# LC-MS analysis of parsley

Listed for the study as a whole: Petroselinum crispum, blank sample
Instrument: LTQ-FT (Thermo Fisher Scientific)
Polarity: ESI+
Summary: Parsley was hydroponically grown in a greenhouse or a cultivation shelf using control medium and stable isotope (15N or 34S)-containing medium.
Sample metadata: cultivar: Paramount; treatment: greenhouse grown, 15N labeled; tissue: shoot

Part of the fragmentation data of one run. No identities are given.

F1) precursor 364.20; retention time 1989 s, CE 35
MAIN PEAKS: m/z 346.22, 184.99, 202.06, 347.21, 167.09, 328.07, 121.18, 287.29, 318.44, 311.26, 148.99, 201.23, 261.13, 139.15, 133.13, 273.21
OTHER PEAKS: m/z 282.17, 158.97, 244.84, 220.26, 110.14, 181.09, 209.15, 320.22, 188.67, 335.93, 178.24, 165.14

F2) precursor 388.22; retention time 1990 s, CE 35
MAIN PEAKS: m/z 209.04
OTHER PEAKS: m/z 370.39

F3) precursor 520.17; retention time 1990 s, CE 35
MAIN PEAKS: m/z 320.91, 338.90, 308.81, 484.99, 502.52, 322.98, 147.01, 164.98, 484.37, 320.07, 163.02
OTHER PEAKS: m/z 338.05, 356.10, 344.14, 501.56, 326.65, 302.99, 483.70, 340.07, 467.08, 284.66, 176.93, 162.29, 158.93

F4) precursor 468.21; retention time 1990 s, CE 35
MAIN PEAKS: m/z 289.10, 450.19, 397.16, 306.22, 288.43, 270.88, 166.98, 368.88, 305.11, 436.45, 415.08, 432.15, 181.22, 458.86
OTHER PEAKS: m/z 171.00, 378.37, 351.12, 243.06, 284.98, 468.39, 424.32, 339.12, 228.11, 319.08, 338.14, 314.84, 432.83, 417.85

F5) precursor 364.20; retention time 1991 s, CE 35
MAIN PEAKS: m/z 167.01, 185.17, 346.25, 121.03, 318.18, 329.10, 336.39, 347.30, 274.00, 283.12
OTHER PEAKS: m/z 275.91, 111.19, 202.01, 272.08, 184.23, 310.70, 328.22, 277.23, 308.34, 138.98, 133.00, 354.46, 257.11

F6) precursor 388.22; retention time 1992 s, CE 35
MAIN PEAKS: m/z 209.04
OTHER PEAKS: m/z 370.22

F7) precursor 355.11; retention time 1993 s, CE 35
MAIN PEAKS: m/z 192.99, 175.00, 337.29
OTHER PEAKS: m/z 147.06, 336.65

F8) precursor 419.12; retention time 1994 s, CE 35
MAIN PEAKS: m/z 287.06
OTHER PEAKS: m/z 273.11, 286.01

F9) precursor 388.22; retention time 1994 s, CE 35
MAIN PEAKS: m/z 209.06
OTHER PEAKS: m/z 370.30

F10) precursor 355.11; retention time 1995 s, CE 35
MAIN PEAKS: m/z 193.00, 174.98, 337.17
OTHER PEAKS: m/z 147.01

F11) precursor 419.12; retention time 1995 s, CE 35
MAIN PEAKS: m/z 287.00
OTHER PEAKS: m/z 273.09

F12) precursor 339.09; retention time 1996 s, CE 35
MAIN PEAKS: m/z 321.16, 221.12, 239.21, 101.01, 320.33
OTHER PEAKS: m/z 177.08, 173.10, 207.11, 303.20, 183.00, 238.03, 293.09

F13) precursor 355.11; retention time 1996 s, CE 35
MAIN PEAKS: m/z 193.00, 174.97, 337.20
OTHER PEAKS: m/z 147.06

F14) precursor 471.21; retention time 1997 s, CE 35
MAIN PEAKS: m/z 453.27, 339.07, 223.09, 308.92, 320.83, 176.98, 222.42, 297.21, 461.77, 381.15, 451.87, 385.14, 307.06, 321.84, 291.34, 294.73, 443.75
OTHER PEAKS: m/z 413.42, 272.70, 433.56, 427.09, 347.07, 144.87, 159.00, 405.38, 430.07, 201.04, 194.83

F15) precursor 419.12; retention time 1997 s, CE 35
MAIN PEAKS: m/z 287.07
OTHER PEAKS: m/z 286.24, 273.04, 166.97

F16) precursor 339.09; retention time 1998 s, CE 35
MAIN PEAKS: m/z 321.29, 221.07, 239.09, 100.95, 320.52
OTHER PEAKS: m/z 177.04, 303.11, 207.14, 173.15, 162.94, 183.08, 330.16, 158.96, 279.07, 293.07

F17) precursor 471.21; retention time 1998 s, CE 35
MAIN PEAKS: m/z 223.01, 453.19, 338.86, 294.98, 320.36, 309.09, 435.02, 302.78, 322.03, 427.09, 321.01, 296.76
OTHER PEAKS: m/z 439.49, 372.25, 327.68, 455.62, 409.40, 164.89, 291.22, 177.21, 334.78, 395.03, 454.26, 413.89, 223.64, 425.04, 219.06, 417.31

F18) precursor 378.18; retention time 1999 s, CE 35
MAIN PEAKS: m/z 361.07, 360.31, 199.01, 180.10, 369.14, 318.03, 332.12, 288.22, 262.26, 289.17, 181.05, 320.43, 276.00, 329.96
OTHER PEAKS: m/z 364.37, 331.49, 122.32, 333.15, 131.10, 363.17, 315.84, 272.14, 317.25, 215.90, 313.93, 336.16, 325.20, 271.31

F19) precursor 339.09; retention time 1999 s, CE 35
MAIN PEAKS: m/z 321.24, 221.18, 320.58, 100.93, 239.25, 177.11, 302.93, 207.14
OTHER PEAKS: m/z 183.03, 162.93, 278.99, 295.32, 158.97, 173.09, 238.56, 165.14, 141.17

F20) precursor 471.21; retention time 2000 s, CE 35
MAIN PEAKS: m/z 223.14, 453.11, 309.23, 290.99, 295.05, 320.74, 317.03, 303.01
OTHER PEAKS: m/z 441.28, 431.32, 339.03, 177.10, 159.22, 427.22, 163.07, 462.49, 195.28, 167.20, 411.28, 461.78, 184.16, 331.19, 355.13, 381.27, 319.83, 450.91, 435.19, 393.32

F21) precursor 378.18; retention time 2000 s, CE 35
MAIN PEAKS: m/z 360.96, 359.94, 290.15, 199.16, 216.12, 297.21, 350.09, 292.25, 312.09, 295.11, 317.55
OTHER PEAKS: m/z 362.87, 180.51, 316.71, 181.11, 334.24, 198.14, 359.33, 353.23, 335.16, 368.86, 276.08, 215.03, 325.16, 318.29, 216.82, 217.57, 336.33

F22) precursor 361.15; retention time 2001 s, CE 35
MAIN PEAKS: m/z 315.18, 343.13, 331.19, 198.97, 317.20, 271.11
OTHER PEAKS: m/z 268.98, 285.00, 325.15, 273.11, 289.22, 333.23, 167.06, 177.20, 296.97, 288.24, 280.90, 301.33, 162.99, 344.18, 184.82, 319.30, 214.99, 117.07, 279.29, 276.88, 255.05, 207.07

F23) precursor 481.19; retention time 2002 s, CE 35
MAIN PEAKS: m/z 463.10, 319.10, 333.22, 471.63, 433.22, 437.37, 428.25, 351.10
OTHER PEAKS: m/z 419.02, 446.06, 414.86, 281.30, 409.42, 444.97, 389.26, 387.20, 335.15, 177.06, 378.93, 317.16, 362.00, 453.48, 218.83, 464.47, 349.32, 257.27, 344.86, 343.30

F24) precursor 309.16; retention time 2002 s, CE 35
MAIN PEAKS: m/z 245.10, 217.12, 263.20
OTHER PEAKS: m/z 291.05

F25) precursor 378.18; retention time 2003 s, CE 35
MAIN PEAKS: m/z 360.29, 361.22, 334.16, 274.68, 331.77, 287.93, 199.12, 181.00, 318.11, 324.77, 351.28, 293.97, 291.15, 342.20, 359.56, 248.11, 243.17, 131.04, 368.56, 288.97, 223.92, 263.07, 206.27, 282.22, 350.21, 216.60, 245.10, 122.11

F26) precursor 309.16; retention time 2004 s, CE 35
MAIN PEAKS: m/z 245.14, 217.04, 263.10
OTHER PEAKS: m/z 291.27

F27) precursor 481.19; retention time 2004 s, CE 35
MAIN PEAKS: m/z 463.29, 319.14, 351.18, 333.25, 471.57, 349.24, 437.20, 445.40, 427.66, 409.35, 419.34, 215.07, 149.09, 361.08, 446.12, 305.31, 187.05, 275.02, 315.33, 461.38
OTHER PEAKS: m/z 444.55, 271.32, 410.06, 448.33, 400.69, 371.28, 375.09, 308.23

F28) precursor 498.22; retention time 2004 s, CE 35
MAIN PEAKS: m/z 295.10, 480.19, 187.09, 481.27, 452.68, 336.21, 443.19, 277.14, 488.76, 258.92, 248.69, 320.61, 255.26, 276.39, 348.41, 329.73, 305.31, 472.15, 456.94, 328.40, 324.14, 229.02, 368.26, 459.80, 317.94, 179.13, 477.37, 471.12

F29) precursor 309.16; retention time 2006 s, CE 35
MAIN PEAKS: m/z 245.11, 217.10, 263.06
OTHER PEAKS: m/z 291.23

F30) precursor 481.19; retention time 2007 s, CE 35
MAIN PEAKS: m/z 471.45, 463.37, 319.18, 462.76, 437.11, 427.03, 351.09, 333.29, 349.22, 320.97, 340.95, 405.37, 445.18, 429.74, 287.16
OTHER PEAKS: m/z 328.97, 391.41, 239.17, 187.07, 357.08, 302.38, 419.12, 410.23, 205.80, 337.24, 251.21, 300.21, 300.96

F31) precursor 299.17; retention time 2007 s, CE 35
MAIN PEAKS: m/z 241.09, 169.03, 281.13
OTHER PEAKS: m/z 253.05, 111.00, 223.15, 254.04

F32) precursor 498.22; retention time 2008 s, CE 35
MAIN PEAKS: m/z 480.22, 336.25, 432.89, 335.25, 158.85, 363.27, 213.16, 408.36, 417.18, 368.01, 321.19, 164.92, 324.21, 259.15, 187.11, 168.96, 455.32, 409.23, 453.39, 276.37, 452.02
OTHER PEAKS: m/z 333.41, 347.29, 468.78, 318.00, 292.18, 393.25, 454.61

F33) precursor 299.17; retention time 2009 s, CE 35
MAIN PEAKS: m/z 241.07, 169.09, 281.12
OTHER PEAKS: m/z 253.13, 111.01, 223.10, 254.18, 151.15, 130.93

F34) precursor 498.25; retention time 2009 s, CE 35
MAIN PEAKS: m/z 480.41, 476.01, 489.15, 258.72, 479.80, 466.52, 387.22, 187.02, 432.27, 455.14, 420.14, 320.68, 158.98, 294.75, 255.13, 205.15, 291.28, 452.92, 336.15, 457.03, 340.86, 410.21, 407.86, 454.42, 250.13, 462.09, 349.21
OTHER PEAKS: m/z 277.49

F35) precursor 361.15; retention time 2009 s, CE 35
MAIN PEAKS: m/z 343.17, 331.24, 315.15, 198.91, 180.83, 317.23
OTHER PEAKS: m/z 167.11, 333.38, 269.20, 289.21, 273.05, 325.07, 319.20, 149.13, 301.17, 334.51, 198.27, 352.23, 330.19, 285.15, 134.94, 152.97, 310.27, 341.46, 163.05, 295.13, 287.27, 217.17

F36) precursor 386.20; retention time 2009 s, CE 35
MAIN PEAKS: m/z 369.04, 368.23, 295.06, 340.31, 314.48, 350.46, 358.84, 351.16, 231.15, 258.66, 342.08
OTHER PEAKS: m/z 206.29, 224.17, 179.02, 244.58, 255.18, 175.19, 324.66, 268.14, 132.03, 323.96, 332.77, 336.08, 344.04, 316.23, 237.87, 150.90, 240.44

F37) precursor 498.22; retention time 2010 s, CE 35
MAIN PEAKS: m/z 480.10, 158.96, 454.26, 321.26, 417.57, 435.99, 462.85, 295.06, 420.33, 187.25, 277.24, 455.22, 351.37, 481.38, 414.14, 318.20, 166.92, 296.19, 336.42, 437.28, 185.21, 247.13, 345.70, 445.26, 314.02, 251.40
OTHER PEAKS: m/z 368.39, 252.05

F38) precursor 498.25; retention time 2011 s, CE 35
MAIN PEAKS: m/z 480.16, 187.09, 417.18, 367.38, 433.25, 401.51, 318.64, 436.35, 461.98, 454.55, 295.07, 450.04, 348.83, 158.71, 445.10, 336.28, 225.22, 319.26, 479.20, 259.07
OTHER PEAKS: m/z 262.89, 409.14, 255.09, 174.12, 292.68, 252.22, 286.24, 408.50

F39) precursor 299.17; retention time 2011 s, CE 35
MAIN PEAKS: m/z 241.12, 169.13
OTHER PEAKS: m/z 281.19, 111.06, 253.01, 223.08, 240.16, 131.10, 151.16

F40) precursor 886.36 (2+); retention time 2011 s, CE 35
MAIN PEAKS: m/z 1164.45, 607.11, 1165.49, 1139.20, 615.32, 485.32, 867.75, 933.41, 1287.23, 868.42, 507.10, 614.31, 1138.14, 709.15, 1286.30, 1157.07, 932.31, 1147.63, 484.28, 606.15, 597.38, 1146.64, 1156.03, 1063.54, 1458.45, 715.45, 955.47, 708.30

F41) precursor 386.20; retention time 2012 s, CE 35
MAIN PEAKS: m/z 368.23, 340.45, 368.99, 314.46, 294.93, 350.53, 258.77, 351.19, 162.72, 296.37, 179.15, 377.10
OTHER PEAKS: m/z 357.39, 121.07, 236.87, 224.99, 310.37, 284.26, 146.81, 292.24, 322.42, 329.20, 223.33, 213.05, 323.31, 208.36, 224.20, 263.14

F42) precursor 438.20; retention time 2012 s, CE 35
MAIN PEAKS: m/z 240.99, 276.24, 391.25, 275.26, 402.54, 415.56, 420.41, 392.17, 215.51, 352.12, 311.23, 429.27, 257.11, 345.47, 363.15, 254.07, 376.11, 144.17, 384.80, 181.06, 394.26
OTHER PEAKS: m/z 189.09, 403.15, 289.88, 154.59, 247.29, 318.23, 315.33

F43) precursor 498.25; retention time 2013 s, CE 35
MAIN PEAKS: m/z 480.21, 455.38, 488.91, 254.88, 344.24, 258.63
OTHER PEAKS: m/z 462.12, 158.71, 348.66, 262.14, 150.82, 294.94, 471.25, 363.17, 408.22, 481.30, 274.79, 186.96, 421.94, 320.88, 276.27, 167.09, 423.84, 336.97, 351.53, 454.07, 272.70, 319.25

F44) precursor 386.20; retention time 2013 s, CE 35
MAIN PEAKS: m/z 369.02, 368.24, 295.06, 340.33, 350.66, 358.41, 377.21, 314.34, 379.85, 351.30, 224.10, 258.65
OTHER PEAKS: m/z 354.29, 236.88, 292.05, 339.23, 178.77, 371.75, 275.91, 225.02, 262.44, 259.68, 121.19, 239.80, 244.82, 293.80, 247.25, 324.96

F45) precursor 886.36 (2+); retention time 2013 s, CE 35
MAIN PEAKS: m/z 1165.54, 1164.57, 615.28, 607.08, 867.86, 1139.26, 933.42, 485.22, 868.48, 1138.26, 1147.39, 507.08, 1287.16, 1156.64, 932.52, 715.29, 614.34, 915.31, 829.18, 709.35, 606.17, 1286.30, 1146.49, 397.26, 1157.40, 817.45, 484.29, 597.27

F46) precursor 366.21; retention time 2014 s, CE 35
MAIN PEAKS: m/z 348.23, 115.02, 158.86, 233.94, 357.32, 330.13, 321.08, 349.27, 319.73
OTHER PEAKS: m/z 322.53, 307.92, 187.03, 204.04, 268.84, 305.88, 293.43, 290.26, 259.66, 294.92, 119.20, 320.38, 278.47, 298.29, 169.03, 338.22, 116.88, 169.75, 343.64

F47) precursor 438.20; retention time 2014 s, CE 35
MAIN PEAKS: m/z 241.03, 419.87, 392.21, 420.95, 276.18, 143.14, 350.11, 306.05, 426.55, 394.04, 383.56, 225.05, 275.23, 216.34, 340.48, 285.98, 386.44, 231.30, 325.57, 397.12, 422.09, 303.38, 258.29, 344.38, 404.16, 401.97, 149.07, 391.15

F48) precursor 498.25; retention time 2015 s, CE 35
MAIN PEAKS: m/z 480.33, 417.24, 349.84, 480.96, 263.00, 367.58, 365.04, 488.75, 489.42, 421.22
OTHER PEAKS: m/z 300.61, 186.97, 355.15, 438.21, 320.56, 431.79, 419.52, 350.50, 203.53, 410.28, 294.87, 348.23, 290.66, 318.21, 164.98, 381.15, 159.14, 166.81

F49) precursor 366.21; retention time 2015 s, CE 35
MAIN PEAKS: m/z 158.99, 348.22, 114.98, 330.21, 158.19, 169.04, 349.24, 233.85, 347.60, 205.11, 295.08, 356.92, 294.12
OTHER PEAKS: m/z 189.33, 323.05, 232.16, 307.28, 292.14, 307.93, 264.08, 306.32, 190.99, 186.89, 156.46, 308.98, 244.09, 339.20, 304.65

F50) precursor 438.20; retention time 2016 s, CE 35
MAIN PEAKS: m/z 241.15, 421.13, 420.08, 275.62, 276.24, 382.39, 402.89, 428.72, 360.36, 372.38, 258.86, 392.02, 316.27, 224.83, 379.32, 202.15, 401.15, 351.99, 243.08, 411.53, 305.24
OTHER PEAKS: m/z 404.64, 378.12, 333.37, 384.67, 391.00, 190.24, 393.90

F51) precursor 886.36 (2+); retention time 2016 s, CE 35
MAIN PEAKS: m/z 1165.45, 615.38, 868.30, 607.08, 867.67, 1164.41, 1139.31, 485.38, 1138.00, 933.46, 1287.35, 915.42, 507.05, 1157.10, 614.39, 709.14, 484.12, 838.30, 1062.45, 869.55, 829.15, 1063.59, 817.39, 606.11, 1286.34, 1057.32, 1147.63, 597.34
